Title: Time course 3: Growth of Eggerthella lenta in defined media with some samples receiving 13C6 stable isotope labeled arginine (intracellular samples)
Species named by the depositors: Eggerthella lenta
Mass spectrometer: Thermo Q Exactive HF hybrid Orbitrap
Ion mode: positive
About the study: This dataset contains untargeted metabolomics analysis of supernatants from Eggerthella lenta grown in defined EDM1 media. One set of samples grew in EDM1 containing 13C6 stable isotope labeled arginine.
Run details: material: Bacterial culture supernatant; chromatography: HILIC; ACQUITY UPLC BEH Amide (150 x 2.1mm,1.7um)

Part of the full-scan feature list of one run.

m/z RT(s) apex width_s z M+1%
195.1221 557 3.8e4 6 - -
220.1705 557 3.6e4 20 - -
223.0544 557 3.3e4 5 - -
115.0947 557 3.1e4 8 - -
121.0397 557 2.4e4 21 - -
142.9913 557 2.3e4 8 - -
86.0601 557 1.7e5 30 - -
87.0918 557 1.5e5 10 - -
197.1679 557 9.5e4 9 - -
196.1560 557 8.9e4 14 - -
214.0401 557 5.0e4 9 - -
196.1508 557 4.7e4 25 - -
139.0504 557 4.3e4 12 - -
151.0966 557 3.1e4 28 - -
518.3181 557 2.7e4 6 - -
160.1163 557 2.6e4 12 - -
178.1230 557 2.3e4 14 - -
74.0601 558 1.4e5 4 - -
215.0354 558 4.1e4 10 - -
217.0824 558 2.9e4 14 - -
95.0604 558 2.8e4 78 - -
142.1227 558 2.6e4 56 - -
116.1434 558 2.5e4 14 - -
216.0734 559 5.5e4 10 - -
214.1387 559 4.9e4 5 - -
178.0353 559 4.0e4 32 - -
91.0417 559 2.8e4 12 - -
535.8397 559 2.5e4 6 - -
185.9887 559 2.2e4 12 - -
146.1177 559 2.4e4 6 - -
168.1381 559 2.2e4 6 - -
159.0266 560 5.7e4 11 - -
142.0004 560 3.7e4 131 - -
156.0770 561 8.1e4 13 - -
106.0497 562 3.9e4 5 - -
198.2370 562 2.6e4 4 - -
188.1290 562 2.4e4 16 - -
219.0481 563 6.1e4 100 - -
420.3189 563 2.6e4 7 - -
160.0972 563 2.2e4 7 - -
214.9744 564 1.2e5 4 - -
197.1675 564 7.6e4 6 - -
100.0776 564 3.6e4 19 - -
117.0659 564 2.8e4 16 - -
155.0817 564 2.3e4 10 - -
70.0653 564 2.0e5 5 - -
74.0602 564 1.5e5 12 - -
214.0570 564 1.1e5 9 - -
214.1189 564 8.7e4 18 - -
170.0927 564 5.0e4 12 - -
195.1229 564 5.0e4 23 - -
74.0786 564 2.9e4 3 - -
198.1770 565 2.3e5 9 - -
164.9301 565 1.4e5 32 - -
196.1206 565 5.9e4 17 - -
462.1474 565 3.4e4 110 - -
228.2323 565 3.4e4 4 - -
73.0890 565 3.2e4 7 - -
116.1435 565 2.4e4 4 - -
74.0977 566 3.1e4 23 - -
193.1427 566 3.0e4 8 - -
175.1192 566 1.8e5 5 - -
196.1810 566 1.5e5 7 - -
181.1390 566 1.2e5 5 - -
140.9959 566 1.1e5 28 - -
119.0856 566 7.3e4 8 - -
158.0213 566 5.8e4 12 - -
91.0417 566 3.2e4 9 - -
518.3183 566 3.2e4 11 - -
150.1278 566 3.1e4 20 - -
227.2196 566 3.0e4 5 - -
161.0264 566 2.7e4 26 - -
300.2025 566 2.4e4 5 - -
142.9482 567 2.6e5 27 - -
120.1035 567 2.6e5 19 - -
213.2077 567 9.2e4 9 - -
214.9776 567 8.6e4 10 - -
215.0773 567 5.6e4 21 - -
139.0504 567 5.3e4 11 - -
134.1063 567 2.6e4 32 - -
75.0553 567 2.4e4 10 - -
587.7408 567 2.4e4 9 - -
144.1384 567 2.2e4 14 - -
214.0475 568 6.0e4 4 - -
86.0601 568 1.7e5 4 - -
197.1680 568 9.4e4 11 - -
106.0498 568 6.0e4 7 - -
123.9645 568 2.7e4 27 - -
193.9299 568 2.3e4 5 - -
78.0422 569 4.6e4 6 - -
214.1122 570 1.6e5 3 - -
214.0502 570 8.2e4 12 - -
220.1706 570 3.7e4 9 - -
72.0445 570 2.4e4 8 - -
262.9076 571 7.2e4 21 - -
228.2322 571 3.6e4 16 - -
213.9678 572 4.6e4 21 - -
214.2119 572 4.5e4 16 - -
69.0701 572 2.8e4 16 - -
184.1337 572 2.7e4 15 - -
76.0758 572 2.4e4 6 - -
215.0807 572 1.1e5 8 - -
218.0844 572 4.1e4 6 - -
138.0552 572 3.0e4 13 - -
174.1130 572 2.9e4 10 - -
188.1069 572 2.5e4 9 - -
157.0195 573 3.2e4 65 - -
168.1383 573 2.2e4 12 - -
185.1282 574 2.3e4 6 - -
119.0856 575 8.0e4 7 - -
196.1593 575 2.2e5 152 - -
197.1683 575 6.8e4 9 - -
106.0499 575 5.6e4 9 - -
495.8149 575 5.6e4 20 - -
584.8601 575 4.9e4 4 - -
218.2121 575 4.0e4 3 - -
171.0766 575 4.0e4 10 - -
73.0889 575 3.2e4 5 - -
170.1290 575 2.6e4 8 - -
193.1426 575 2.3e4 13 - -
87.0918 576 1.7e5 15 - -
196.1783 576 1.5e5 4 - -
196.2193 576 6.8e4 17 - -
214.0411 576 5.9e4 13 - -
216.0734 576 5.3e4 4 - -
157.1336 576 2.5e4 21 - -
100.1122 577 1.4e5 90 - -
118.0499 577 3.9e4 5 - -
198.2370 577 3.5e4 10 - -
227.2196 577 3.3e4 5 - -
70.0653 577 2.3e5 5 - -
74.0601 577 1.7e5 7 - -
214.0603 577 1.1e5 7 - -
453.7859 577 1.1e5 10 - -
470.8126 577 9.9e4 16 - -
492.8172 577 8.5e4 7 - -
214.1312 577 8.0e4 10 - -
512.8234 577 5.9e4 12 - -
142.0978 577 3.9e4 15 - -
62.0602 577 3.3e4 24 - -
513.8198 577 2.9e4 8 - -
144.0810 577 2.8e4 18 - -
540.8333 577 2.5e4 8 - -
144.0851 577 2.3e4 8 - -
214.1155 578 1.3e5 9 - -
140.9958 578 1.2e5 10 - -
196.1523 578 6.5e4 5 - -
75.0554 578 2.7e4 7 - -
518.3181 579 2.8e4 6 - -
156.1021 579 2.6e4 15 - -
78.0422 579 5.6e4 9 - -
159.0267 579 5.1e4 10 - -
228.2324 579 4.0e4 46 - -
81.0335 579 2.8e4 5 - -
145.1702 579 2.5e4 16 - -
117.0659 579 2.2e4 5 - -
213.9753 580 4.6e4 5 - -
115.9642 580 4.1e4 13 - -
562.8460 580 2.9e4 19 - -
126.9676 580 2.6e4 7 - -
140.9961 580 2.4e5 10 - -
145.9546 580 1.3e5 12 - -
116.9720 580 9.6e4 12 - -
238.9076 580 8.4e4 13 - -
201.9763 580 7.9e4 23 - -
236.9570 580 7.7e4 20 - -
142.9914 580 7.4e4 10 - -
182.1905 580 5.1e4 47 - -
220.1705 580 4.2e4 10 - -
160.0311 580 3.7e4 49 - -
213.9419 580 3.6e4 5 - -
100.9568 580 3.6e4 12 - -
195.9314 580 2.7e4 6 - -
198.1770 581 2.6e5 19 - -
161.9698 581 8.4e4 12 - -
306.8935 581 7.3e4 18 - -
196.1522 581 6.2e4 10 - -
188.9790 581 5.3e4 5 - -
160.9857 581 3.4e4 7 - -
100.0777 581 3.1e4 17 - -
98.9614 582 9.4e4 10 - -
114.9564 582 6.4e4 11 - -
119.0856 582 5.8e4 3 - -
240.9029 582 5.2e4 10 - -
195.1230 582 4.8e4 20 - -
106.0499 582 4.5e4 7 - -
185.9833 582 3.9e4 12 - -
118.9675 582 3.8e4 10 - -
125.9724 582 3.4e4 14 - -
86.0982 582 2.5e4 7 - -
214.2036 582 6.3e4 15 - -
214.1339 582 5.2e4 5 - -
163.9651 582 3.7e4 11 - -
225.2049 582 2.9e4 7 - -
73.0889 582 2.4e4 5 - -
146.0966 582 2.2e4 8 - -
198.1958 583 5.2e4 10 - -
154.1228 583 2.5e4 6 - -
74.0602 584 1.7e5 5 - -
70.0653 584 2.4e5 11 - -
